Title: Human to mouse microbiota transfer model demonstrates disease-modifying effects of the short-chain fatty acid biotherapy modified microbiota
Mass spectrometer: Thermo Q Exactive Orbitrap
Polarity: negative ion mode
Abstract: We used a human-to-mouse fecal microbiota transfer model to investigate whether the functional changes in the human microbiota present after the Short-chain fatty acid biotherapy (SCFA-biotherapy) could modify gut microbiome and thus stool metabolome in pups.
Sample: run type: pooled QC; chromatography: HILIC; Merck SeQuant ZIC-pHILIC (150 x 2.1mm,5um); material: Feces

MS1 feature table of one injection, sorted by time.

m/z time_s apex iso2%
221.0232 715 4.1e5 -
178.0437 715 3.6e5 -
292.0917 717 1.2e6 -
286.1884 717 8.4e5 -
290.0543 717 4.6e5 -
135.0450 717 3.5e5 -
235.0457 717 3.0e5 -
146.0821 717 2.8e5 -
251.0771 718 2.4e6 -
187.0358 718 2.1e6 -
317.0812 718 1.7e6 -
299.0999 718 1.2e6 -
290.1222 718 6.3e5 -
413.1070 718 2.9e5 -
203.0323 719 1.5e6 -
250.0389 719 8.2e5 -
425.1671 719 6.5e5 -
311.1375 719 5.2e5 -
614.1914 719 4.3e5 -
188.9392 719 2.7e5 -
144.0300 719 2.7e5 -
581.1824 720 2.1e6 13
238.0579 720 1.5e6 -
298.1049 720 3.8e5 -
332.1463 720 3.7e5 -
544.1876 720 3.1e5 -
374.0702 720 2.7e5 -
222.0404 721 2.3e6 -
252.0732 721 2.0e6 -
176.0351 721 8.0e5 -
271.0933 721 7.1e5 -
87.0085 721 3.1e5 -
344.1459 721 3.1e5 -
204.0298 722 1.6e6 -
214.0719 722 1.2e6 -
215.0925 722 8.2e5 -
243.1236 723 9.9e5 -
178.0508 723 8.3e5 -
187.0609 723 6.1e5 -
232.0282 723 5.5e5 -
440.1408 723 5.5e5 -
345.1091 723 3.0e5 -
470.1506 724 4.6e5 -
108.0453 724 4.1e5 -
160.0401 724 3.6e5 -
213.0768 724 3.5e5 -
309.0817 724 2.8e5 -
199.0612 724 2.7e5 -
361.1260 724 1.0e6 -
185.0566 724 6.0e5 -
206.0667 724 5.5e5 -
255.0506 724 4.0e5 -
138.0559 724 3.7e5 -
150.0555 724 3.5e5 -
240.0535 724 3.2e5 -
203.0671 725 2.4e6 -
258.1821 725 8.9e5 -
354.1044 725 5.7e5 -
345.2137 725 3.1e5 -
399.0829 725 2.8e5 -
161.0090 726 3.3e5 -
209.0570 726 3.1e5 -
277.1156 726 2.9e5 -
244.0460 727 2.1e6 -
372.0254 727 9.4e5 -
186.0767 727 7.9e5 -
415.1823 727 3.1e5 -
243.0620 727 2.8e5 -
282.0974 727 2.7e5 -
87.0086 728 3.6e5 -
342.1318 728 3.2e5 -
132.0301 728 2.7e5 -
316.1153 729 1.3e6 -
347.0967 729 4.4e5 -
239.1032 730 9.6e5 -
237.0877 730 4.0e5 -
157.0617 730 3.1e5 -
442.1562 730 2.7e5 -
179.0350 731 1.5e6 -
190.0544 731 6.9e5 -
308.1009 731 6.3e5 -
145.0616 731 5.4e5 -
140.0352 731 3.2e5 -
263.0346 731 3.0e5 -
473.1483 731 2.8e5 -
119.0348 732 1.5e6 -
203.0923 732 1.3e6 -
276.1085 732 1.2e6 -
162.0307 732 1.2e6 -
151.0496 732 8.7e5 -
240.0874 732 5.3e5 -
166.9572 732 5.0e5 -
399.1509 732 5.0e5 -
328.1157 732 4.4e5 -
219.1752 732 3.5e5 -
306.0876 732 3.4e5 -
367.1039 732 3.3e5 -
119.0493 732 3.1e5 -
407.1650 732 2.9e5 -
329.1108 733 5.3e5 -
385.0232 733 3.5e5 -
353.1461 733 3.4e5 -
128.0715 734 1.2e6 -
395.1197 734 5.4e5 -
269.1255 734 4.2e5 -
149.0230 734 4.0e5 -
333.1456 734 8.9e5 -
337.0939 734 7.0e5 -
149.0330 734 6.8e5 -
302.0452 734 3.6e5 -
326.0880 734 3.3e5 -
202.0824 734 3.1e5 -
284.0548 734 2.9e5 -
569.1137 735 8.5e5 -
287.1367 735 3.4e5 -
409.0418 736 8.9e5 -
149.0355 736 6.8e5 -
244.0934 736 6.5e5 -
240.0985 736 5.6e5 -
171.0283 736 4.5e5 -
207.0078 736 3.9e5 -
344.1456 736 3.7e5 -
268.0129 736 3.4e5 -
198.0770 736 3.4e5 -
413.0795 736 3.0e5 -
170.9967 736 2.9e5 -
149.0612 736 2.8e5 -
316.0661 737 6.4e5 -
219.0509 737 5.6e5 -
385.0925 737 4.7e5 -
372.2240 737 4.5e5 -
369.1774 737 2.8e5 -
234.0616 737 2.7e5 -
396.1289 737 2.7e5 -
275.0768 738 2.8e6 -
383.0247 738 6.3e5 -
246.1093 738 3.6e5 -
233.0775 738 3.6e5 -
143.0461 738 3.2e5 -
194.0818 738 2.9e5 -
192.0420 738 2.8e5 -
204.0512 739 7.6e5 -
259.0712 739 5.7e5 -
386.2401 739 4.3e5 -
248.0592 739 3.0e5 -
272.1248 740 1.3e6 -
381.0277 740 1.0e6 -
122.9675 740 5.4e5 -
389.1666 740 4.3e5 -
255.0392 740 3.8e5 -
188.0927 740 3.8e5 -
205.0827 741 6.2e5 -
239.1147 742 1.3e6 -
181.0174 742 7.0e5 -
219.0316 742 4.7e5 -
293.0689 742 3.5e5 -
276.0805 742 3.0e5 -
122.0854 743 1.8e6 -
160.0613 743 1.7e6 -
511.0847 743 1.5e6 -
254.0776 743 7.1e5 -
317.0993 743 3.1e5 -
255.0704 744 2.0e6 -
269.0678 744 8.0e5 -
273.1455 744 3.3e5 -
185.0930 744 2.7e5 -
315.0855 744 4.2e5 -
216.0986 745 1.5e6 -
152.9861 745 6.9e5 -
355.1623 745 3.8e5 -
290.1421 745 3.1e5 -
150.0420 746 1.7e6 -
320.0985 746 1.2e6 -
312.0698 746 5.9e5 -
283.0681 746 4.4e5 -
173.0817 747 2.0e6 -
187.1085 747 1.8e6 -
171.0409 747 1.5e6 -
233.1028 747 1.5e6 -
458.1523 747 3.0e5 -
408.1506 747 2.9e5 -
114.0195 747 2.9e5 -
309.0612 748 4.2e5 -
256.0711 748 3.5e5 -
220.0726 748 2.9e5 -
401.1679 749 6.9e5 -
217.0353 749 3.2e5 -
210.0775 750 6.9e5 -
594.2138 750 5.1e5 -
208.0471 750 3.5e5 -
290.0336 750 3.0e5 -
122.9756 750 2.9e5 -
323.0793 750 2.9e5 -
203.9969 750 2.8e5 -
278.0879 751 1.4e6 -
185.0123 751 1.4e6 -
236.0772 751 1.3e6 -
289.1050 751 6.1e5 -
261.0872 751 4.9e5 -
338.1100 751 3.5e5 -
